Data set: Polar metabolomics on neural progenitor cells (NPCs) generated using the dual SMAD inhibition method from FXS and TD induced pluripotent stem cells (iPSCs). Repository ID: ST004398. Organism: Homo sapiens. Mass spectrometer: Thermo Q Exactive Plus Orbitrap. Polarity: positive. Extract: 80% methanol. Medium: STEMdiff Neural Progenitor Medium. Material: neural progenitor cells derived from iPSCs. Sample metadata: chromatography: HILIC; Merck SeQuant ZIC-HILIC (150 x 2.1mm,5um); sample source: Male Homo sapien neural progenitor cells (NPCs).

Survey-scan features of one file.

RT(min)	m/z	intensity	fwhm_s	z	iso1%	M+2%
10.30	545.003	6.5e4	9	-	-	-
10.30	87.538	6.4e4	11	-	-	-
10.30	136.112	5.9e4	125	-	-	-
10.30	185.056	5.2e4	10	-	-	-
10.30	223.173	4.8e4	21	-	-	-
10.30	140.071	4.5e4	37	-	-	-
10.32	447.039	1.8e5	13	-	-	-
10.32	349.062	1.8e5	13	-	-	-
10.32	366.150	1.5e5	11	-	-	-
10.32	88.039	1.3e5	14	-	-	-
10.32	305.074	1.1e5	9	-	-	-
10.32	425.044	1.0e5	11	-	-	-
10.32	368.093	7.9e4	7	-	-	-
10.32	284.053	6.9e4	23	-	-	-
10.32	305.069	5.6e4	10	-	-	-
10.32	178.098	5.5e4	16	-	-	-
10.32	106.087	5.3e4	23	-	-	-
10.35	150.103	5.7e4	155	-	-	-
10.39	290.146	1.7e5	13	-	-	-
10.39	81.070	3.8e4	11	-	-	-
10.42	516.426	5.8e4	37	-	-	-
10.42	146.154	5.5e4	88	-	-	-
10.42	244.033	5.0e4	20	-	-	-
10.42	95.050	3.2e4	13	-	-	-
10.44	239.106	6.4e5	6	-	-	-
10.44	262.907	2.5e5	19	-	-	-
10.44	206.055	1.3e5	27	-	-	-
10.44	313.064	1.0e5	10	-	-	-
10.44	185.990	7.7e4	19	-	-	-
10.44	458.849	7.6e4	14	-	-	-
10.44	382.865	6.0e4	12	-	-	-
10.44	191.093	6.0e4	37	-	-	-
10.44	544.457	5.8e4	22	-	-	-
10.44	436.342	5.6e4	56	-	-	-
10.44	184.082	5.4e4	12	-	-	-
10.44	181.097	4.9e4	20	-	-	-
10.44	141.077	4.5e4	20	-	-	-
10.44	228.196	4.5e4	17	-	-	-
10.44	105.034	4.2e4	7	-	-	-
10.44	336.894	4.2e4	10	-	-	-
10.44	377.229	4.0e4	16	-	-	-
10.44	107.071	3.7e4	27	-	-	-
10.47	710.077	3.6e5	19	-	-	-
10.47	291.082	2.9e5	11	-	-	-
10.47	134.045	1.4e5	11	-	-	-
10.47	621.694	9.7e4	14	-	-	-
10.47	209.154	5.2e4	59	-	-	-
10.47	439.883	5.1e4	14	-	-	-
10.47	402.840	5.1e4	10	-	-	-
10.47	200.165	4.2e4	17	-	-	-
10.47	168.138	4.0e4	11	-	-	-
10.47	223.954	3.8e4	13	-	-	-
10.49	336.140	4.4e5	11	1	22	-
10.49	395.086	3.6e5	10	1	17	-
10.49	436.866	7.9e4	19	-	-	-
10.49	158.922	7.8e4	22	-	-	-
10.49	618.074	6.2e4	13	-	-	-
10.49	283.967	5.2e4	10	-	-	-
10.49	373.911	5.0e4	13	-	-	-
10.51	175.144	2.5e5	14	-	-	-
10.51	357.934	1.8e5	22	-	-	-
10.51	827.921	1.7e5	19	3	93	-
10.51	709.647	1.4e5	17	1	46	-
10.51	290.098	1.0e5	13	-	-	-
10.51	484.277	6.6e4	17	-	-	-
10.51	142.061	5.7e4	52	-	-	-
10.51	135.067	5.4e4	34	-	-	-
10.51	456.841	4.9e4	16	-	-	-
10.51	124.112	4.9e4	17	-	-	-
10.51	746.098	4.2e4	7	-	-	-
10.51	192.033	3.8e4	10	-	-	-
10.54	340.081	4.0e5	10	-	-	-
10.54	709.934	3.7e5	14	-	-	-
10.54	709.791	2.9e5	14	-	-	-
10.54	621.318	1.8e5	13	-	-	-
10.54	380.858	1.7e5	20	-	-	-
10.54	710.364	1.6e5	17	-	-	-
10.54	621.192	1.4e5	12	-	-	-
10.54	278.910	1.3e5	20	-	-	-
10.54	621.569	1.2e5	16	-	-	-
10.54	362.063	6.8e4	6	-	-	-
10.54	321.952	5.8e4	17	-	-	-
10.54	172.146	4.9e4	9	-	-	-
10.54	210.149	4.3e4	14	-	-	-
10.56	710.220	2.9e5	17	-	-	-
10.56	220.925	1.1e5	19	-	-	-
10.56	217.950	4.9e4	10	-	-	-
10.56	496.833	4.4e4	13	-	-	-
10.56	200.128	4.0e4	26	-	-	-
10.59	621.443	1.5e5	16	-	-	-
10.59	828.088	1.5e5	24	3	97	-
10.59	379.916	1.3e5	22	-	-	-
10.59	153.066	5.3e4	50	-	-	-
10.59	322.965	5.2e4	16	-	-	-
10.59	303.921	4.8e4	10	-	-	-
10.59	275.935	4.8e4	13	-	-	-
10.59	322.873	4.6e4	14	-	-	-
10.59	186.222	4.2e4	9	-	-	-
10.59	254.939	4.2e4	9	-	-	-
10.59	213.123	3.8e4	13	-	-	-
